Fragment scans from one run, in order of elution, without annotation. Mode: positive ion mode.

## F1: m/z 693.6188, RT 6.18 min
(140.048, 5) / (146.100, 4) / (267.905, 5) / (269.072, 4) / (295.098, 4) / (323.259, 4) / (526.958, 4) / (574.761, 4) / (675.385, 4) / (675.608, 13) / (676.602, 4) / (677.599, 7) / (678.584, 4) / (693.614, 100)

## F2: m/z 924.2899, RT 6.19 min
(281.049, 25) / (291.799, 23) / (299.065, 38) / (316.932, 22) / (355.076, 37) / (371.104, 100) / (399.203, 23) / (402.807, 23) / (445.112, 32) / (447.119, 25) / (713.844, 23) / (804.760, 22) / (903.931, 29) / (922.291, 44)

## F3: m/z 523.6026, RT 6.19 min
(82.945, 7) / (149.045, 7) / (190.902, 8) / (191.904, 8) / (265.039, 10) / (270.321, 11) / (298.347, 8) / (305.213, 8) / (305.923, 9) / (408.097, 9) / (482.203, 9) / (507.409, 10) / (509.380, 7) / (523.599, 100)

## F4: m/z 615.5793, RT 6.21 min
(196.871, 10) / (206.891, 10) / (319.993, 10) / (372.112, 13) / (375.112, 10) / (389.226, 10) / (433.347, 11) / (459.968, 10) / (479.267, 11) / (559.515, 14) / (573.398, 10) / (613.384, 10) / (613.425, 10) / (615.586, 100)

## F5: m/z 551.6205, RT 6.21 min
(80.947, 69) / (154.880, 71) / (242.853, 81) / (266.120, 67) / (269.108, 83) / (296.254, 75) / (299.311, 67) / (335.203, 81) / (337.160, 69) / (446.796, 73) / (548.598, 100) / (548.633, 71) / (549.358, 81) / (549.458, 75)

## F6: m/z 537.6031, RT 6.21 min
(281.298, 38) / (282.284, 100) / (283.281, 40) / (284.293, 12) / (284.327, 13) / (288.928, 12) / (299.308, 40) / (336.811, 14) / (371.096, 12) / (395.040, 12) / (423.274, 15) / (451.843, 13) / (534.590, 14) / (535.599, 32)

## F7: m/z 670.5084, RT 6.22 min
(214.988, 20) / (281.112, 23) / (339.228, 59) / (341.017, 20) / (360.860, 25) / (416.228, 36) / (507.413, 100) / (508.420, 40) / (510.420, 22) / (642.664, 27) / (651.520, 26) / (667.419, 40) / (667.646, 34) / (668.653, 23)

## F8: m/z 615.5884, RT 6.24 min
(198.860, 8) / (233.888, 10) / (258.107, 8) / (272.793, 10) / (288.888, 8) / (312.183, 7) / (340.883, 7) / (384.676, 9) / (458.696, 8) / (559.501, 14) / (595.026, 7) / (612.602, 7) / (613.485, 10) / (615.581, 100)

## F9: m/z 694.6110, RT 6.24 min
(187.035, 8) / (189.149, 9) / (344.764, 7) / (439.315, 14) / (441.757, 7) / (497.771, 8) / (568.820, 7) / (653.616, 9) / (675.549, 7) / (675.612, 32) / (676.617, 7) / (678.619, 10) / (679.608, 7) / (694.617, 100)

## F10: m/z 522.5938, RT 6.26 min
(80.947, 4) / (129.986, 5) / (155.106, 3) / (189.088, 5) / (191.002, 4) / (198.863, 3) / (254.818, 5) / (269.150, 3) / (311.130, 3) / (313.003, 3) / (315.197, 3) / (388.139, 3) / (404.730, 4) / (522.596, 100)

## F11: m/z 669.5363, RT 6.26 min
(196.991, 26) / (283.844, 27) / (330.117, 28) / (339.218, 68) / (340.224, 85) / (358.954, 30) / (507.418, 100) / (508.427, 29) / (509.419, 40) / (568.391, 41) / (629.901, 36) / (654.489, 45) / (666.635, 61) / (667.655, 65)

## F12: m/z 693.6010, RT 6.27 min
(252.137, 33) / (268.991, 38) / (282.924, 44) / (321.948, 34) / (343.134, 34) / (351.925, 34) / (353.269, 39) / (363.853, 39) / (497.725, 35) / (672.875, 37) / (675.607, 100) / (676.601, 40) / (677.597, 51) / (691.508, 43)

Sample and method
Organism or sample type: Homo sapiens
MS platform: maXis
Run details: run type: standard
Title: DrugMetabolism
MassIVE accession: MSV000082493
